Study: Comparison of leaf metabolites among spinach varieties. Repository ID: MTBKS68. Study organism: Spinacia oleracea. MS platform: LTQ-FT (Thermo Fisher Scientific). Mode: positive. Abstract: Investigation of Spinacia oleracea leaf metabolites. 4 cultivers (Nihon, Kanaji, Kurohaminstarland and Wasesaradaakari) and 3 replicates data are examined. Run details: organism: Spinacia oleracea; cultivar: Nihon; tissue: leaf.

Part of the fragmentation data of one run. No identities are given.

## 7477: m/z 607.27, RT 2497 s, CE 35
50-100%: 395.18 | 0-10%: 265.26, 363.21, 396.22, 575.19, 591.19

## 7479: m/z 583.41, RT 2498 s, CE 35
50-100%: 491.29 | 10-50%: 221.16, 425.35, 565.35 | 0-10%: 197.24, 203.26, 207.16, 209.23, 223.25, 235.27, 247.16, 261.13, 275.25, 359.22, 364.29, 375.22, 377.12, 385.20, 399.33, 430.46, 477.30, 547.47

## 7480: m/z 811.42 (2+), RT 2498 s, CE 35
50-100%: 736.91 | 10-50%: 666.19, 680.47, 722.95, 788.50, 1165.53 | 0-10%: 667.03, 679.76, 681.42, 728.06, 737.86, 793.26, 793.99, 994.38, 995.42, 1065.45, 1066.45, 1164.55, 1166.65, 1221.52, 1222.57, 1223.65

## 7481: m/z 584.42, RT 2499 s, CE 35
50-100%: 492.32 | 10-50%: 426.37, 491.33, 566.34 | 0-10%: 175.39, 207.23, 209.23, 221.14, 222.21, 247.19, 275.23, 377.28, 378.23, 386.42, 390.20, 399.26, 400.39, 425.38, 477.18, 478.35, 548.35, 565.37

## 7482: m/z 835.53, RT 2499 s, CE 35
50-100%: 739.23, 752.92, 794.32, 803.19 | 10-50%: 539.01, 557.40, 682.42, 688.25, 696.19, 698.81, 753.63, 772.62, 776.39, 803.94, 817.29 | 0-10%: 504.11, 572.59, 583.25, 696.89, 702.81, 705.01, 722.34

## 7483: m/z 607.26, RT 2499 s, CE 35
50-100%: 395.21 | 0-10%: 227.18, 265.26, 363.27, 396.24, 575.16, 591.23

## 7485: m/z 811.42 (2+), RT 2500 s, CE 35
50-100%: 680.43, 736.77 | 10-50%: 666.20, 722.78, 737.46, 788.50, 793.75, 1165.54 | 0-10%: 308.27, 667.04, 723.42, 728.01, 794.55, 802.01, 994.57, 995.50, 1065.48, 1066.44, 1164.45, 1166.61, 1221.55, 1222.55

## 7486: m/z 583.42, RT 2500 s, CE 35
50-100%: 491.31 | 10-50%: 221.18, 425.31, 565.33 | 0-10%: 195.11, 207.18, 209.24, 223.16, 235.26, 247.30, 249.25, 261.28, 291.25, 311.34, 364.29, 375.30, 377.27, 385.34, 399.33, 477.39, 509.41, 547.41

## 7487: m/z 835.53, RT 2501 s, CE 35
50-100%: 696.50, 803.03 | 10-50%: 683.08, 697.46, 744.06, 752.71, 794.16, 817.49 | 0-10%: 580.95, 621.97, 629.82, 682.26, 695.33, 739.01, 753.48, 786.18, 794.91, 804.04, 804.76, 810.95, 811.77, 812.51

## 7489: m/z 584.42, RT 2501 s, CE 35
50-100%: 492.36 | 10-50%: 221.24, 426.30, 491.35, 566.44 | 0-10%: 201.27, 209.20, 222.23, 285.33, 358.01, 377.31, 378.31, 381.05, 400.48, 425.40, 430.24, 478.40, 505.28, 510.40, 528.45, 548.34, 565.58

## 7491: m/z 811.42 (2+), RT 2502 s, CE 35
50-100%: 736.95 | 10-50%: 666.49, 680.23, 722.74, 788.47, 1165.55 | 0-10%: 456.25, 665.81, 680.85, 681.45, 723.41, 727.92, 793.32, 794.01, 995.51, 1065.54, 1066.49, 1164.56, 1166.63, 1221.54, 1222.52, 1223.68

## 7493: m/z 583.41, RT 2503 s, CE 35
50-100%: 491.28 | 10-50%: 221.25, 425.42, 565.40 | 0-10%: 195.17, 209.21, 211.27, 247.32, 249.37, 261.27, 287.37, 357.30, 359.34, 375.17, 377.26, 385.32, 399.29, 438.24, 477.31, 504.26, 509.26, 547.43

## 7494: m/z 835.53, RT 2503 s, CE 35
50-100%: 752.64, 794.27, 802.99 | 10-50%: 472.90, 510.31, 553.62, 614.02, 682.34, 696.24, 696.91, 730.38, 738.80, 753.37, 788.55, 795.18, 803.74, 812.28, 817.29, 818.14 | 0-10%: 492.08, 768.95, 776.35

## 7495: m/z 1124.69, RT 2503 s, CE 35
50-100%: 1066.60 | 10-50%: 1065.67, 1106.62 | 0-10%: 864.46, 899.51, 949.56, 994.43, 995.54, 1038.68, 1062.62, 1067.68, 1096.69

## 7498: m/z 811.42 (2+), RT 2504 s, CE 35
50-100%: 680.25, 736.75 | 10-50%: 666.23, 680.96, 723.07, 737.52, 788.38, 1164.69, 1165.55 | 0-10%: 666.97, 722.44, 728.35, 788.99, 793.52, 794.31, 994.50, 995.43, 1065.42, 1066.40, 1166.63, 1221.50, 1222.48

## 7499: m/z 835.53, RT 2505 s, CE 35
50-100%: 752.98, 802.90 | 10-50%: 548.13, 554.10, 573.12, 683.85, 687.32, 688.37, 696.24, 697.23, 738.88, 794.11, 817.71 | 0-10%: 548.86, 553.32, 557.56, 676.06, 681.97, 682.82, 744.36, 753.80, 759.37

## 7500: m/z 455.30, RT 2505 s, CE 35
50-100%: 314.37, 437.08 | 0-10%: 283.43, 313.35, 393.96, 409.08

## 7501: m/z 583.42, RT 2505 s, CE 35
50-100%: 491.31 | 10-50%: 221.24, 425.32, 565.40 | 0-10%: 203.16, 207.24, 209.23, 233.14, 247.15, 249.23, 287.33, 291.26, 359.33, 375.22, 377.29, 385.37, 399.31, 430.17, 443.25, 477.30, 509.18, 547.45

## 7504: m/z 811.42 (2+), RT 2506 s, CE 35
50-100%: 680.45, 736.76 | 10-50%: 666.17, 679.78, 723.01, 737.47, 788.35, 793.69, 1165.50 | 0-10%: 308.24, 666.84, 681.41, 727.78, 728.48, 788.97, 995.52, 1065.42, 1066.37, 1164.47, 1166.57, 1221.68, 1222.58

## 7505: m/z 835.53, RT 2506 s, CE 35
50-100%: 802.88 | 10-50%: 579.17, 687.30, 696.28, 697.05, 739.02, 744.51, 751.68, 752.89, 794.12, 794.96, 817.96, 826.52, 835.34 | 0-10%: 408.33, 506.13, 524.20, 717.78, 753.64, 776.39, 799.71, 804.04

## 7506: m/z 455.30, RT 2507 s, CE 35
50-100%: 314.26, 437.11 | 10-50%: 313.28 | 0-10%: 283.51, 354.30, 394.09, 409.30

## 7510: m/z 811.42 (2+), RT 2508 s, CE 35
50-100%: 736.92 | 10-50%: 666.46, 680.18, 680.94, 722.74, 788.46, 1165.48 | 0-10%: 665.76, 723.38, 728.11, 737.88, 793.30, 793.99, 995.50, 1065.47, 1066.48, 1067.39, 1164.41, 1166.59, 1221.59, 1222.50, 1223.59

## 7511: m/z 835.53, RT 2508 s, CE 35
50-100%: 752.92, 794.43, 802.94 | 10-50%: 548.51, 553.69, 696.43, 738.76, 743.61, 753.72, 795.15, 812.35, 817.22, 820.80 | 0-10%: 558.31, 575.73, 659.33, 769.33, 772.64, 776.36, 796.19, 808.40, 822.09

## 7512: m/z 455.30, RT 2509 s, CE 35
50-100%: 314.28, 437.22 | 10-50%: 313.33, 436.62 | 0-10%: 282.26, 283.29, 335.28, 354.14, 392.93, 394.10, 409.18, 446.10

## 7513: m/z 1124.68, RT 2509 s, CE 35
50-100%: 1066.51 | 10-50%: 1106.61 | 0-10%: 864.50, 899.38, 949.49, 995.59, 1038.57, 1062.62, 1067.67, 1096.57, 1105.94

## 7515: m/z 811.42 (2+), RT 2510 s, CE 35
50-100%: 680.21, 736.75 | 10-50%: 666.23, 680.98, 722.86, 737.57, 788.25, 1165.54 | 0-10%: 308.21, 666.92, 723.61, 728.11, 788.99, 793.64, 801.94, 1065.47, 1066.48, 1067.55, 1164.55, 1166.58, 1221.59, 1222.57

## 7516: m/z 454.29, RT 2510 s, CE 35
50-100%: 313.30, 436.08 | 0-10%: 282.47, 393.19

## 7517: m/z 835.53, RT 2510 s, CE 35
50-100%: 548.65, 753.34, 802.86 | 10-50%: 333.39, 396.87, 455.11, 557.79, 609.17, 645.55, 673.89, 682.39, 695.80, 696.48, 789.45, 794.20, 794.89, 803.80 | 0-10%: 510.39, 555.39, 581.07, 662.65, 826.75

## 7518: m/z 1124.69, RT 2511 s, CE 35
50-100%: 1066.59 | 10-50%: 1065.88, 1106.58 | 0-10%: 863.90, 864.58, 899.45, 949.67, 994.70, 995.57, 1038.57, 1062.78, 1067.63, 1096.80

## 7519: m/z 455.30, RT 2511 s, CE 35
50-100%: 314.42, 437.15 | 10-50%: 313.52 | 0-10%: 283.57, 336.92, 354.46, 355.22, 393.72, 394.46, 409.15, 436.55

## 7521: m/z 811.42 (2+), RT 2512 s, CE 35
50-100%: 736.89 | 10-50%: 666.25, 680.24, 680.93, 722.81, 788.52, 793.66, 1165.57 | 0-10%: 671.94, 723.59, 728.13, 737.88, 780.30, 789.36, 995.49, 1065.52, 1066.50, 1164.58, 1166.57, 1221.72, 1222.60, 1223.73

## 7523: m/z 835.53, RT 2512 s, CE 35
50-100%: 696.67, 752.88, 802.79 | 10-50%: 548.19, 554.26, 579.10, 660.41, 682.38, 697.79, 739.11, 785.43, 794.46, 803.44, 816.92, 817.86 | 0-10%: 472.55, 514.17, 534.28, 602.23, 663.61, 808.64, 826.42

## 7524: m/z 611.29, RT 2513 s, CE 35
50-100%: 398.25, 399.25, 449.16, 450.16 | 10-50%: 195.13, 367.21, 397.23, 438.23, 448.17, 579.33 | 0-10%: 196.17, 236.17, 237.27, 365.20, 366.25, 369.13, 370.19, 436.13, 437.13, 578.40, 593.42, 594.38

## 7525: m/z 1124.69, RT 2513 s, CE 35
50-100%: 1066.63 | 10-50%: 1065.74, 1106.65 | 0-10%: 864.58, 899.58, 949.65, 994.78, 995.68, 1038.62, 1067.56, 1096.53, 1105.64

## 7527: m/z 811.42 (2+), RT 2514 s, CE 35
50-100%: 680.19, 736.74 | 10-50%: 666.20, 680.91, 722.80, 737.39, 788.35, 1165.54, 1222.56 | 0-10%: 667.17, 723.65, 728.14, 738.01, 789.04, 793.64, 802.30, 1065.54, 1066.57, 1164.71, 1166.55, 1221.48, 1223.54

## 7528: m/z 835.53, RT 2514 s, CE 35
50-100%: 753.00, 802.97 | 10-50%: 392.68, 547.86, 553.60, 687.50, 696.39, 738.78, 744.27, 752.13, 793.94, 794.56, 803.88 | 0-10%: 478.19, 579.57, 753.76, 760.42, 772.87, 780.93, 795.80, 808.51, 817.19

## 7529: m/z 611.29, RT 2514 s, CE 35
50-100%: 398.20, 399.18, 449.22, 450.22, 579.17 | 10-50%: 195.08, 366.25, 370.19, 397.20, 448.16 | 0-10%: 196.14, 236.22, 237.25, 365.23, 367.20, 368.23, 369.19, 436.32, 437.16, 438.12, 593.26, 594.22

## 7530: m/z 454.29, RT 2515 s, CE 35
50-100%: 313.38, 436.11 | 0-10%: 282.27, 354.48, 393.08, 410.92

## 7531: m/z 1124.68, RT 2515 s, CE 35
50-100%: 1066.51 | 10-50%: 1106.61 | 0-10%: 864.59, 899.20, 949.45, 994.84, 995.65, 1038.70, 1062.70, 1067.46, 1096.59

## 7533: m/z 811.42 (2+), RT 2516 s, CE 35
50-100%: 736.92 | 10-50%: 666.44, 680.23, 680.99, 722.79, 788.51, 1165.51 | 0-10%: 308.14, 665.76, 723.60, 728.11, 737.85, 793.51, 794.23, 994.58, 1065.49, 1066.44, 1164.48, 1166.56, 1221.69, 1222.56, 1223.56

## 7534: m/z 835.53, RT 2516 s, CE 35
50-100%: 696.02, 696.79, 753.05, 794.35, 802.83, 817.63 | 10-50%: 472.45, 473.61, 478.24, 545.80, 548.47, 553.52, 554.48, 681.60, 682.36, 739.35, 743.98, 752.40, 753.78, 795.03, 803.66, 826.57

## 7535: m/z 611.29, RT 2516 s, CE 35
50-100%: 398.24, 399.20, 449.20, 450.16 | 10-50%: 195.12, 367.25, 397.20, 438.12, 448.22, 579.22 | 0-10%: 196.11, 237.17, 365.26, 366.31, 368.22, 369.22, 370.23, 436.22, 437.13, 578.19, 593.22, 594.35

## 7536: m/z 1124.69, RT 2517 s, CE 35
50-100%: 1066.60 | 10-50%: 1065.85, 1106.58 | 0-10%: 863.34, 864.44, 899.48, 949.72, 994.67, 995.61, 1038.61, 1062.74, 1067.57, 1096.61

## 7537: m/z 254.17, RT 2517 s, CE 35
50-100%: 215.66, 235.98 | 10-50%: 107.18, 129.39, 130.40, 152.42, 170.32, 180.36, 193.28, 198.32, 208.43, 211.37, 222.69, 224.16, 233.23, 233.98, 237.47, 239.05 | 0-10%: 151.44, 204.25, 206.22, 226.26

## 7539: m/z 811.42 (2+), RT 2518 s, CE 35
50-100%: 680.25, 736.74 | 10-50%: 666.63, 680.95, 722.78, 737.47, 788.56, 1165.51 | 0-10%: 665.83, 723.49, 728.27, 793.27, 794.06, 801.97, 995.47, 1065.37, 1066.45, 1164.51, 1166.49, 1221.54, 1222.60, 1223.64

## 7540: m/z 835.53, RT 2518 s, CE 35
50-100%: 802.98 | 10-50%: 682.39, 696.23, 696.91, 739.41, 752.63, 753.74, 794.45, 817.13 | 0-10%: 445.31, 456.02, 479.21, 548.21, 572.33, 704.79, 764.47, 780.30, 785.83, 803.79, 805.05, 808.66, 817.93

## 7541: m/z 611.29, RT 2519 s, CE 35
50-100%: 398.24, 399.24, 449.24, 450.26 | 10-50%: 195.09, 366.19, 367.24, 397.21, 448.20, 579.26 | 0-10%: 196.17, 236.27, 237.25, 365.19, 368.16, 369.17, 370.28, 436.18, 437.13, 438.14, 578.14, 593.18

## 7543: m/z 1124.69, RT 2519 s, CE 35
50-100%: 1066.55 | 10-50%: 1106.63 | 0-10%: 864.56, 899.59, 949.65, 994.72, 995.58, 1038.63, 1062.59, 1067.59, 1096.58

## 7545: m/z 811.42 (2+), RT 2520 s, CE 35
50-100%: 680.20, 736.95 | 10-50%: 680.97, 722.73, 736.34, 788.33, 1165.43 | 0-10%: 665.94, 666.57, 723.45, 728.56, 737.85, 788.99, 793.66, 995.38, 1065.52, 1066.41, 1164.47, 1166.51, 1221.53, 1222.50, 1223.53

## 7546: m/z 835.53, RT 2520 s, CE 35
50-100%: 696.17, 697.09, 794.19, 802.88, 817.17 | 10-50%: 472.27, 478.29, 537.00, 548.36, 682.10, 684.09, 688.33, 740.07, 744.42, 752.78, 753.45, 794.89, 803.84, 808.44, 811.00, 817.82, 818.46

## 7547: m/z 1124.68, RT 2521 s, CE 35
50-100%: 1066.48 | 10-50%: 1106.58 | 0-10%: 864.33, 899.54, 949.61, 967.68, 995.10, 995.72, 1038.62, 1062.57, 1067.62, 1095.87, 1096.71

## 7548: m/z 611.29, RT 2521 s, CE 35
50-100%: 398.24, 399.22, 449.21, 450.25 | 10-50%: 195.19, 366.29, 397.18, 438.19, 448.16, 579.28 | 0-10%: 196.24, 236.19, 365.18, 367.21, 368.25, 369.21, 370.25, 436.36, 437.25, 578.55, 593.25, 594.35

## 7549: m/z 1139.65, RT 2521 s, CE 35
50-100%: 1081.58 | 10-50%: 1121.64 | 0-10%: 879.30, 914.44, 1010.49, 1053.61, 1082.66, 1111.59

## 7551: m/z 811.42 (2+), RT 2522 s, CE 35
50-100%: 680.35, 737.02 | 10-50%: 666.16, 722.75, 736.28, 788.40, 1165.52 | 0-10%: 308.18, 666.94, 723.53, 728.10, 789.28, 793.82, 802.28, 995.43, 1065.53, 1066.49, 1067.51, 1164.53, 1166.54, 1222.59, 1223.63

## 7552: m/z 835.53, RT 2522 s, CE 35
50-100%: 802.91 | 10-50%: 572.48, 673.70, 696.20, 739.22, 752.55, 753.66, 794.17, 804.84, 818.12 | 0-10%: 416.05, 505.42, 548.52, 550.82, 663.60, 682.37, 698.17, 775.14, 779.37, 794.86, 804.05, 816.93

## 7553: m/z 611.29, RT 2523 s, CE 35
50-100%: 398.20, 399.31, 449.18, 450.25 | 10-50%: 195.28, 397.20, 448.16, 579.36 | 0-10%: 196.16, 237.22, 365.17, 366.22, 367.37, 368.41, 369.23, 370.19, 436.17, 437.11, 438.20, 578.72, 593.24, 594.16

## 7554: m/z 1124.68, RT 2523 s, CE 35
50-100%: 1066.51 | 10-50%: 1106.61 | 0-10%: 864.57, 899.48, 949.63, 995.55, 1038.56, 1062.64, 1067.55, 1096.67

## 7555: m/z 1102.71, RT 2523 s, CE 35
50-100%: 665.31, 666.25, 1084.52 | 10-50%: 485.33, 486.24, 608.32, 647.40, 648.40, 892.24, 971.42, 1044.59 | 0-10%: 339.13, 504.29, 599.01, 607.22, 632.32, 633.42, 858.20, 893.23, 989.39, 1043.97, 1074.58

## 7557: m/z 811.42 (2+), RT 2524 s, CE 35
50-100%: 737.11 | 10-50%: 666.23, 680.22, 681.04, 722.83, 736.43, 788.28, 788.93, 793.65, 1165.52 | 0-10%: 308.20, 666.90, 728.11, 779.60, 802.12, 995.39, 1066.43, 1164.49, 1166.51, 1221.55, 1222.57, 1223.55

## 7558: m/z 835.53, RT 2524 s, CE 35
50-100%: 753.08 | 10-50%: 548.36, 553.94, 579.49, 583.44, 649.33, 696.04, 760.77, 794.07, 794.95, 803.18, 821.48, 825.29, 825.90 | 0-10%: 308.30, 373.42, 543.11, 571.24, 682.60, 697.52, 817.58, 818.21

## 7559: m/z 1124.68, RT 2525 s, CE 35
50-100%: 1066.60 | 10-50%: 1065.99, 1106.60 | 0-10%: 863.71, 864.62, 899.29, 994.78, 995.62, 1038.49, 1062.69, 1067.50, 1096.58

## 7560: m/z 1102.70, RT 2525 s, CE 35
50-100%: 665.33, 666.27, 1084.53 | 10-50%: 339.21, 485.26, 486.33, 647.28, 648.24, 892.44, 971.34, 989.51, 1044.43 | 0-10%: 391.37, 505.14, 537.25, 607.44, 608.29, 632.21, 637.39, 745.28, 746.20, 988.56

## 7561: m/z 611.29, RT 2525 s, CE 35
50-100%: 398.24, 399.30, 449.22, 450.18 | 10-50%: 195.09, 367.20, 369.20, 397.25, 438.27, 448.19, 579.25 | 0-10%: 196.24, 236.20, 237.30, 365.20, 366.21, 368.20, 370.32, 435.68, 436.66, 437.36, 578.23
